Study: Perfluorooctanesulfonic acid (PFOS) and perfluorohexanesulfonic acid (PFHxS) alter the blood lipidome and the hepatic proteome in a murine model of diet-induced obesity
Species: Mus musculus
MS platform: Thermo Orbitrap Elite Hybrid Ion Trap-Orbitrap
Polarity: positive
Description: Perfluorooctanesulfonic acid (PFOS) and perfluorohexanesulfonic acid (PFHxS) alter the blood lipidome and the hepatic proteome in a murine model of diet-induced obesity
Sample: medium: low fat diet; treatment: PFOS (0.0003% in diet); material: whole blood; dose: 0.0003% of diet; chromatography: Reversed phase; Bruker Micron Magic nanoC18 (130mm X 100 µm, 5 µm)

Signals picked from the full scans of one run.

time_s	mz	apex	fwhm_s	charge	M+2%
3188	522.345	4.0e3	88	-	-
3188	570.354	2.3e3	81	1	-
3188	559.303	1.5e3	34	-	-
3188	489.092	8.8e2	46	-	-
3189	672.278	3.7e3	59	1	-
3189	688.179	1.7e3	84	1	-
3189	507.108	1.4e3	17	-	-
3189	603.104	1.2e3	60	-	-
3189	655.122	1.1e3	55	-	-
3189	800.182	1.1e3	38	-	-
3189	1003.285	9.5e2	42	-	-
3194	926.267	5.0e3	94	-	-
3194	1072.306	2.8e3	55	-	-
3194	357.049	1.9e3	49	-	-
3194	805.262	1.5e3	79	1	-
3194	652.145	1.1e3	54	-	-
3194	839.196	1.0e3	43	-	-
3194	615.194	9.5e2	33	-	-
3194	522.118	8.9e2	38	-	-
3194	968.248	8.1e2	26	-	-
3196	850.250	8.8e3	89	1	54
3196	998.287	7.6e3	91	1	74
3196	1146.325	4.4e3	67	1	-
3196	1220.344	2.0e3	81	-	-
3196	454.901	1.9e3	63	-	-
3196	500.933	1.6e3	85	-	-
3196	1041.268	9.2e2	43	-	-
3198	1149.323	2.7e3	92	1	30
3198	730.159	1.6e3	108	-	-
3198	761.204	1.2e3	64	-	-
3198	450.152	1.0e3	24	-	-
3198	595.881	9.3e2	37	-	-
3198	855.246	7.5e2	26	-	-
3202	1073.307	2.9e3	47	1	51
3202	790.557	1.6e3	133	-	-
3202	1223.344	1.5e3	64	-	-
3202	908.238	1.2e3	79	1	-
3202	803.160	8.9e2	51	-	-
3205	924.269	8.8e3	87	1	-
3205	927.267	3.3e3	70	1	-
3205	669.156	7.6e2	48	-	-
3207	546.282	7.3e3	78	1	-
3207	703.214	1.7e3	73	-	-
3207	760.201	1.3e3	116	-	-
3207	595.137	7.5e2	21	-	-
3208	1002.285	1.8e3	86	-	-
3208	926.248	7.6e2	46	-	-
3211	598.184	8.7e2	22	-	-
3211	432.068	8.0e2	53	-	-
3213	686.182	4.6e3	88	1	-
3213	854.246	1.4e3	63	-	-
3215	1076.305	8.2e2	42	-	-
3219	704.211	1.1e3	61	-	-
3219	612.200	8.1e2	57	-	-
3221	497.343	3.8e3	54	-	-
3221	702.213	2.8e3	80	-	-
3221	563.165	1.1e3	46	-	-
3221	628.195	1.0e3	51	1	-
3221	523.133	8.1e2	68	-	-
3221	361.032	8.0e2	33	-	-
3221	449.121	7.8e2	31	-	-
3221	612.163	7.0e2	42	-	-
3222	610.371	1.3e3	51	-	-
3222	832.570	7.6e2	16	-	-
3222	422.821	6.9e2	33	-	-
3224	807.207	1.3e3	39	1	-
3224	554.176	1.3e3	27	-	-
3224	812.163	6.9e2	75	-	-
3227	794.206	7.6e2	55	-	-
3228	496.340	1.5e4	54	-	-
3228	518.322	2.2e3	42	-	-
3228	648.280	9.0e2	46	-	-
3228	498.346	8.4e2	25	-	-
3228	486.113	6.8e2	13	-	-
3231	391.284	1.2e3	83	-	-
3233	811.162	8.8e2	55	-	-
3233	786.147	6.9e2	28	-	-
3238	806.206	1.7e3	58	-	-
3238	728.144	1.6e3	34	-	-
3238	809.186	1.0e3	25	-	-
3238	729.123	1.0e3	28	1	-
3240	813.141	9.3e2	46	1	-
3243	428.891	1.7e3	18	-	-
3244	432.885	3.7e3	16	-	-
3244	434.882	1.3e3	18	-	-
3244	810.165	7.1e2	52	-	-
3247	729.141	1.5e3	45	-	-
3249	808.186	1.6e3	33	-	-
3254	597.060	7.5e2	22	-	-
3256	784.584	9.8e2	15	-	-
3268	784.584	7.8e2	12	-	-
3268	815.120	7.1e2	14	-	-
